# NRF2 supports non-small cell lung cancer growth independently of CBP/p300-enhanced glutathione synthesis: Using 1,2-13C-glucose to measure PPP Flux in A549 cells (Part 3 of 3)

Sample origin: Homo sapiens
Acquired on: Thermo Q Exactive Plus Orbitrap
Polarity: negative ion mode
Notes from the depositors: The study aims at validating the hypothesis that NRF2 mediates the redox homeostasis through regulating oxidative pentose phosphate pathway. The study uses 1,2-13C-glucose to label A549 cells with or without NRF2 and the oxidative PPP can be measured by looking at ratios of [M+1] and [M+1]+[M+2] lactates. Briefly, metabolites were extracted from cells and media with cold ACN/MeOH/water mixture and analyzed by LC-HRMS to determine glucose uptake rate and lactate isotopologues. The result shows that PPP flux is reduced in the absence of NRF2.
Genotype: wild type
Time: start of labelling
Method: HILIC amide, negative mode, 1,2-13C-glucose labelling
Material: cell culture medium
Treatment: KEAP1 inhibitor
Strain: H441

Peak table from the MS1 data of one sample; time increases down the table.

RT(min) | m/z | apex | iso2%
0.98 | 438.244 | 7.0e5 | -
0.98 | 277.145 | 5.7e5 | -
0.98 | 315.254 | 2.7e5 | -
0.98 | 387.229 | 2.0e5 | -
0.98 | 82.029 | 1.7e5 | -
0.98 | 187.097 | 1.5e5 | -
0.98 | 358.014 | 1.1e5 | -
0.98 | 95.980 | 1.0e5 | -
0.98 | 315.058 | 1.2e6 | 18
0.98 | 267.233 | 3.4e5 | -
0.98 | 145.050 | 2.5e5 | -
0.98 | 492.181 | 2.3e5 | -
0.98 | 285.029 | 2.3e5 | -
0.98 | 225.031 | 1.7e5 | -
0.98 | 283.106 | 9.1e4 | -
0.99 | 207.012 | 5.1e5 | -
0.99 | 158.060 | 4.0e5 | -
0.99 | 451.023 | 2.9e5 | -
0.99 | 390.848 | 2.4e5 | -
0.99 | 445.200 | 2.1e5 | -
0.99 | 510.989 | 1.8e5 | -
0.99 | 433.317 | 1.5e5 | -
0.99 | 211.170 | 1.4e5 | -
0.99 | 88.969 | 1.3e5 | -
0.99 | 114.018 | 8.8e4 | -
0.99 | 166.014 | 2.7e5 | -
0.99 | 390.204 | 2.3e5 | -
0.99 | 435.009 | 2.2e5 | -
0.99 | 323.190 | 1.7e5 | -
0.99 | 301.006 | 1.6e5 | -
0.99 | 283.228 | 1.5e5 | -
0.99 | 169.086 | 1.3e5 | -
1.00 | 101.023 | 8.8e5 | -
1.00 | 528.070 | 2.7e5 | -
1.00 | 317.212 | 2.5e5 | -
1.00 | 514.018 | 2.4e5 | -
1.00 | 337.025 | 2.0e5 | -
1.00 | 305.082 | 1.9e5 | -
1.00 | 66.017 | 1.9e5 | -
1.00 | 176.843 | 1.5e5 | -
1.00 | 378.054 | 1.5e5 | -
1.00 | 119.975 | 1.3e5 | -
1.00 | 400.021 | 9.3e4 | -
1.00 | 130.956 | 8.6e4 | -
1.00 | 119.016 | 1.2e6 | -
1.00 | 277.181 | 8.2e5 | -
1.00 | 427.033 | 4.8e5 | 44
1.00 | 333.220 | 3.4e5 | -
1.00 | 85.003 | 1.6e5 | -
1.00 | 128.996 | 1.6e5 | -
1.00 | 152.034 | 1.2e5 | -
1.00 | 113.023 | 1.1e5 | -
1.00 | 231.124 | 1.1e5 | -
1.00 | 605.042 | 1.0e5 | -
1.00 | 579.029 | 8.7e4 | -
1.00 | 196.025 | 8.3e4 | -
1.00 | 606.048 | 3.5e5 | -
1.00 | 213.186 | 3.1e5 | -
1.00 | 295.228 | 1.4e5 | -
1.00 | 173.003 | 1.2e5 | -
1.00 | 386.161 | 9.7e4 | -
1.01 | 124.990 | 6.5e5 | -
1.01 | 448.175 | 2.7e5 | -
1.01 | 239.092 | 2.1e5 | -
1.01 | 137.023 | 2.0e5 | -
1.01 | 280.115 | 1.5e5 | -
1.01 | 421.282 | 1.4e5 | -
1.01 | 304.079 | 1.1e5 | -
1.01 | 110.024 | 7.8e4 | -
1.01 | 138.019 | 7.4e5 | -
1.01 | 249.100 | 5.3e5 | -
1.01 | 199.006 | 2.9e5 | -
1.01 | 162.055 | 2.9e5 | -
1.01 | 326.140 | 1.5e5 | -
1.01 | 335.217 | 1.4e5 | -
1.01 | 593.130 | 1.4e5 | -
1.01 | 452.091 | 1.2e5 | -
1.01 | 395.244 | 8.8e4 | -
1.01 | 135.044 | 8.3e4 | -
1.01 | 195.102 | 8.3e4 | -
1.01 | 581.027 | 8.1e4 | -
1.01 | 341.161 | 7.5e4 | -
1.02 | 199.170 | 8.5e5 | -
1.02 | 440.000 | 3.5e5 | -
1.02 | 208.046 | 1.4e5 | -
1.02 | 608.046 | 1.3e5 | -
1.02 | 249.149 | 1.2e5 | -
1.02 | 168.029 | 1.1e5 | -
1.02 | 213.043 | 9.1e4 | -
1.02 | 286.912 | 8.9e4 | -
1.02 | 269.212 | 1.0e6 | -
1.02 | 149.009 | 8.5e5 | -
1.02 | 211.046 | 7.6e5 | -
1.02 | 144.044 | 2.1e5 | -
1.02 | 248.080 | 1.7e5 | -
1.02 | 309.171 | 1.5e5 | -
1.02 | 316.188 | 1.3e5 | -
1.02 | 505.135 | 1.3e5 | -
1.02 | 412.981 | 1.1e5 | -
1.02 | 169.873 | 9.2e4 | -
1.02 | 129.018 | 8.8e4 | -
1.02 | 292.946 | 8.5e4 | -
1.03 | 226.061 | 7.5e5 | -
1.03 | 242.038 | 3.6e5 | -
1.03 | 277.016 | 1.2e5 | -
1.03 | 150.008 | 1.1e5 | -
1.03 | 116.971 | 1.0e5 | -
1.03 | 168.992 | 7.6e4 | -
1.03 | 287.045 | 1.8e5 | -
1.03 | 591.996 | 1.3e5 | -
1.03 | 301.030 | 1.1e5 | -
1.03 | 113.060 | 1.0e5 | -
1.03 | 449.312 | 9.1e4 | -
1.04 | 301.060 | 2.0e5 | -
1.04 | 378.004 | 9.9e4 | -
1.04 | 304.035 | 9.1e4 | -
1.04 | 116.079 | 8.4e4 | -
1.04 | 172.142 | 7.2e4 | -
1.04 | 447.135 | 8.3e5 | -
1.04 | 263.165 | 5.8e5 | -
1.04 | 185.154 | 3.4e5 | -
1.04 | 405.250 | 1.8e5 | -
1.04 | 209.969 | 1.7e5 | -
1.04 | 317.037 | 1.1e5 | -
1.04 | 353.014 | 8.7e5 | 54
1.04 | 151.039 | 8.6e5 | -
1.04 | 96.959 | 7.1e5 | -
1.04 | 135.044 | 5.0e5 | -
1.04 | 315.229 | 3.7e5 | -
1.04 | 243.036 | 2.7e5 | -
1.04 | 210.931 | 2.0e5 | -
1.04 | 443.036 | 1.5e5 | -
1.04 | 531.024 | 1.5e5 | -
1.04 | 301.213 | 1.5e5 | -
1.04 | 253.123 | 1.4e5 | -
1.04 | 84.950 | 1.3e5 | -
1.04 | 171.873 | 1.2e5 | -
1.04 | 111.019 | 1.2e5 | -
1.04 | 408.224 | 1.0e5 | -
1.04 | 549.182 | 1.0e5 | -
1.04 | 256.961 | 9.4e4 | -
1.04 | 329.153 | 8.6e4 | -
1.04 | 173.957 | 8.6e4 | -
1.04 | 302.023 | 8.2e4 | -
1.04 | 418.256 | 7.6e4 | -
1.04 | 318.204 | 7.6e4 | -
1.05 | 532.029 | 5.8e5 | 20
1.05 | 159.065 | 3.8e5 | -
1.05 | 377.004 | 2.7e5 | -
1.05 | 505.010 | 2.1e5 | 49
1.05 | 150.001 | 2.0e5 | -
1.05 | 213.055 | 1.4e5 | -
1.05 | 255.196 | 1.2e5 | -
1.05 | 136.016 | 1.2e5 | -
1.05 | 167.931 | 8.1e4 | -
1.05 | 146.024 | 7.8e4 | -
1.05 | 356.172 | 4.1e5 | -
1.05 | 144.044 | 3.5e5 | -
1.05 | 82.953 | 3.5e5 | -
1.05 | 253.144 | 2.3e5 | -
1.05 | 257.176 | 1.5e5 | -
1.05 | 221.154 | 1.4e5 | -
1.05 | 456.031 | 1.1e5 | -
1.05 | 180.033 | 1.1e5 | -
1.05 | 193.086 | 8.8e4 | -
1.05 | 95.951 | 7.8e4 | -
1.06 | 236.105 | 2.0e5 | -
1.06 | 60.001 | 1.5e5 | -
1.06 | 271.228 | 6.0e5 | -
1.06 | 248.847 | 5.9e5 | -
1.06 | 392.847 | 2.6e5 | -
1.06 | 195.905 | 2.5e5 | -
1.06 | 385.174 | 1.7e5 | -
1.06 | 112.039 | 9.8e4 | -
1.06 | 449.151 | 9.3e4 | -
1.07 | 383.176 | 2.6e5 | -
1.07 | 446.172 | 2.0e5 | -
1.07 | 311.223 | 1.7e5 | -
1.07 | 441.301 | 1.1e5 | -
1.07 | 349.197 | 8.8e4 | -
1.07 | 171.138 | 5.1e5 | -
1.07 | 347.200 | 2.9e5 | -
1.07 | 180.102 | 2.9e5 | -
1.07 | 119.946 | 2.1e5 | -
1.07 | 232.979 | 1.3e5 | -
1.07 | 267.037 | 9.5e4 | -
1.07 | 121.943 | 9.4e4 | -
1.07 | 463.292 | 7.8e4 | -
1.07 | 187.060 | 7.5e4 | -
1.07 | 208.934 | 4.8e5 | -
1.07 | 209.934 | 8.5e4 | -
1.08 | 164.034 | 9.8e4 | -
1.08 | 272.884 | 2.1e5 | -
1.08 | 267.160 | 1.8e5 | -
1.08 | 248.952 | 1.6e5 | -
1.09 | 313.931 | 1.9e5 | -
1.09 | 227.165 | 1.8e5 | -
1.09 | 248.998 | 1.1e5 | -
1.09 | 266.078 | 9.5e4 | -
1.09 | 110.975 | 1.5e5 | -
1.10 | 167.836 | 2.0e5 | -
1.10 | 415.234 | 1.8e5 | -
1.10 | 182.045 | 1.7e5 | -
1.10 | 167.061 | 8.6e4 | -
1.10 | 120.019 | 8.6e4 | -
1.10 | 283.191 | 7.9e4 | -
1.11 | 194.855 | 2.9e5 | -
1.11 | 313.239 | 1.2e5 | -
1.11 | 221.082 | 9.8e4 | -
1.11 | 381.882 | 6.1e5 | -
1.11 | 383.881 | 5.4e5 | -
1.11 | 196.852 | 2.5e5 | -
1.11 | 517.977 | 2.4e5 | -
1.11 | 159.914 | 1.1e5 | -
1.11 | 125.899 | 7.4e4 | -
1.11 | 129.990 | 3.1e5 | -
1.11 | 245.894 | 2.4e5 | -
1.11 | 365.981 | 2.0e5 | -
1.11 | 162.939 | 1.3e5 | -
1.11 | 213.883 | 9.6e4 | -
1.11 | 316.921 | 9.2e4 | -
1.12 | 243.899 | 6.6e5 | -
1.12 | 115.920 | 2.0e5 | -
1.12 | 159.886 | 1.1e5 | -
1.12 | 159.918 | 1.1e5 | -
1.12 | 606.851 | 1.0e5 | -
1.12 | 132.899 | 1.0e5 | -
1.12 | 478.230 | 7.2e4 | -
1.12 | 259.166 | 5.2e5 | -
1.12 | 162.913 | 2.9e5 | -
1.12 | 339.904 | 2.7e5 | -
1.12 | 240.902 | 2.3e5 | -
1.12 | 155.107 | 1.5e5 | -
1.12 | 200.129 | 1.4e5 | -
1.12 | 562.874 | 1.2e5 | -
1.12 | 378.250 | 1.1e5 | -
1.12 | 518.977 | 9.3e4 | -
1.13 | 221.874 | 4.4e5 | -
1.13 | 223.872 | 3.3e5 | -
1.13 | 560.876 | 2.9e5 | -
1.13 | 135.894 | 1.7e5 | -
1.13 | 245.150 | 1.5e5 | -
1.13 | 219.977 | 9.8e4 | -
1.13 | 137.891 | 8.2e4 | -
1.13 | 353.049 | 8.1e5 | -
1.13 | 136.891 | 5.2e5 | -
1.13 | 156.000 | 3.1e5 | -
1.13 | 213.149 | 1.9e5 | -
1.13 | 199.144 | 1.7e5 | -
1.13 | 148.969 | 1.5e5 | -
1.13 | 143.990 | 1.5e5 | -
1.13 | 198.850 | 1.2e5 | -
1.13 | 231.943 | 1.2e5 | -
1.13 | 604.851 | 1.1e5 | -
1.13 | 329.099 | 1.1e5 | -
1.13 | 287.198 | 9.8e4 | -
1.13 | 229.919 | 8.1e4 | -
1.13 | 197.852 | 8.1e4 | -
1.13 | 163.911 | 7.6e4 | -
1.13 | 132.995 | 7.4e4 | -
1.14 | 458.010 | 1.2e6 | 20
1.14 | 315.254 | 6.3e5 | -
1.14 | 401.088 | 4.9e5 | -
1.14 | 302.985 | 2.7e5 | -
1.14 | 63.991 | 1.5e5 | -
1.14 | 211.097 | 1.4e5 | -
1.14 | 314.995 | 1.2e5 | -
1.14 | 256.192 | 1.0e5 | -
1.14 | 430.991 | 9.6e4 | -
1.14 | 195.855 | 9.6e4 | -
1.14 | 62.984 | 9.6e4 | -
1.14 | 436.971 | 8.3e4 | -
1.14 | 209.118 | 1.1e6 | -
1.14 | 307.013 | 2.6e5 | -
1.14 | 132.867 | 2.5e5 | -
1.14 | 464.083 | 1.2e5 | -
1.14 | 122.024 | 1.1e5 | -
1.14 | 348.870 | 1.0e5 | -
1.14 | 147.962 | 9.4e4 | -
1.14 | 277.111 | 8.0e4 | -
1.14 | 226.006 | 6.6e5 | 9
1.14 | 227.004 | 4.0e5 | -
1.14 | 253.144 | 1.8e5 | -
1.14 | 239.032 | 1.3e5 | -
1.14 | 136.862 | 8.9e4 | -
1.14 | 285.029 | 8.2e4 | -
1.15 | 143.107 | 8.1e5 | -
1.15 | 243.018 | 3.7e5 | -
1.15 | 303.040 | 3.0e5 | -
1.15 | 308.011 | 2.3e5 | -
1.15 | 242.007 | 2.0e5 | -
1.15 | 387.254 | 1.5e5 | -
1.15 | 280.992 | 1.5e5 | -
1.15 | 289.024 | 1.0e5 | -
1.15 | 95.980 | 9.2e4 | -
1.15 | 221.118 | 8.3e4 | -
1.16 | 382.012 | 1.2e5 | -
1.16 | 129.055 | 1.1e6 | -
1.16 | 127.000 | 8.3e5 | -
1.16 | 248.850 | 2.8e5 | -
1.16 | 167.019 | 1.8e5 | -
1.16 | 248.994 | 1.5e5 | -
1.17 | 278.995 | 2.7e5 | -
1.17 | 151.042 | 2.1e5 | -
1.17 | 208.072 | 7.2e4 | -
1.18 | 82.040 | 1.2e5 | -
1.18 | 239.201 | 7.5e4 | -
1.19 | 285.208 | 8.0e4 | -
1.19 | 135.970 | 1.0e6 | -
1.19 | 61.019 | 1.5e5 | -
1.19 | 95.951 | 1.3e5 | -
1.19 | 237.950 | 8.4e4 | -
1.19 | 323.961 | 7.5e4 | -
1.19 | 262.989 | 7.3e4 | -
1.19 | 119.016 | 1.1e6 | -
1.19 | 141.091 | 1.2e5 | -
1.19 | 585.328 | 8.8e4 | -
1.19 | 149.023 | 8.3e4 | -
1.19 | 116.971 | 7.3e4 | -
1.20 | 133.991 | 2.2e5 | -
1.20 | 199.133 | 1.9e5 | -
1.20 | 90.018 | 1.3e5 | -
1.20 | 95.951 | 2.5e5 | -
1.20 | 466.115 | 1.0e5 | -
1.21 | 119.016 | 1.0e6 | -
1.21 | 115.003 | 5.6e5 | -
1.21 | 248.846 | 5.5e5 | -
1.21 | 248.956 | 3.2e5 | -
1.21 | 60.001 | 1.5e5 | -
1.21 | 61.019 | 1.4e5 | -
1.21 | 146.907 | 1.4e5 | -
1.21 | 201.113 | 9.3e4 | -
1.21 | 157.005 | 8.8e4 | -
1.21 | 96.968 | 7.3e4 | -
1.21 | 469.365 | 7.2e4 | -
1.21 | 83.024 | 8.5e5 | -
1.21 | 251.059 | 1.3e5 | -
1.21 | 166.061 | 1.2e5 | -
1.22 | 129.091 | 1.3e6 | -
1.22 | 127.000 | 8.5e5 | -
1.22 | 265.075 | 8.2e5 | -
1.22 | 270.208 | 2.2e5 | -
1.22 | 112.954 | 2.1e5 | -
1.22 | 305.082 | 2.1e5 | -
1.22 | 127.947 | 1.1e5 | -
1.22 | 180.839 | 7.9e4 | -
1.22 | 267.091 | 7.4e5 | -
1.22 | 94.994 | 2.1e5 | -
1.22 | 215.165 | 1.0e5 | -
1.22 | 94.029 | 7.8e4 | -
1.22 | 238.040 | 7.8e4 | -
1.23 | 415.095 | 1.7e5 | -
1.23 | 354.086 | 1.5e5 | -
1.23 | 99.925 | 1.1e5 | -
1.23 | 128.045 | 1.0e5 | -
1.23 | 358.151 | 9.9e4 | -
1.23 | 351.112 | 8.1e4 | -
1.23 | 301.052 | 7.8e4 | -
1.23 | 396.087 | 1.0e6 | -
1.23 | 136.990 | 3.3e5 | -
1.23 | 154.993 | 2.9e5 | -
1.23 | 295.155 | 2.3e5 | -
1.23 | 507.057 | 2.0e5 | -
1.23 | 429.079 | 1.2e5 | -
1.23 | 440.196 | 1.2e5 | -
1.23 | 401.079 | 7.2e4 | -
1.24 | 289.102 | 1.3e6 | -
1.24 | 231.135 | 1.1e6 | -
1.24 | 443.958 | 6.7e5 | 16
1.24 | 433.017 | 5.1e5 | -
1.24 | 418.069 | 3.6e5 | -
1.24 | 171.113 | 3.3e5 | -
1.24 | 217.119 | 3.2e5 | -
1.24 | 416.939 | 2.4e5 | -
1.24 | 362.952 | 2.1e5 | -
1.24 | 255.121 | 1.9e5 | -
1.24 | 371.328 | 1.4e5 | -
1.24 | 418.936 | 1.3e5 | -
1.24 | 471.127 | 1.3e5 | -
1.24 | 229.050 | 1.2e5 | -
1.24 | 152.985 | 1.1e5 | -
1.24 | 117.033 | 1.1e5 | -
1.24 | 398.124 | 1.1e5 | -
1.24 | 168.102 | 1.1e5 | -
1.24 | 99.008 | 1.0e5 | -
1.24 | 365.210 | 8.6e4 | -
1.24 | 227.128 | 8.3e4 | -
1.24 | 498.290 | 8.2e4 | -
1.24 | 287.086 | 8.1e4 | -
1.24 | 341.102 | 7.3e4 | -
1.24 | 88.011 | 8.3e5 | -
1.24 | 101.023 | 8.0e5 | -
1.24 | 115.039 | 5.0e5 | -
1.24 | 249.100 | 4.6e5 | -
1.24 | 185.118 | 3.3e5 | -
1.24 | 208.054 | 3.2e5 | -
1.24 | 211.097 | 2.6e5 | -
1.24 | 305.097 | 2.1e5 | -
1.24 | 159.065 | 2.0e5 | -
1.24 | 392.229 | 1.7e5 | -
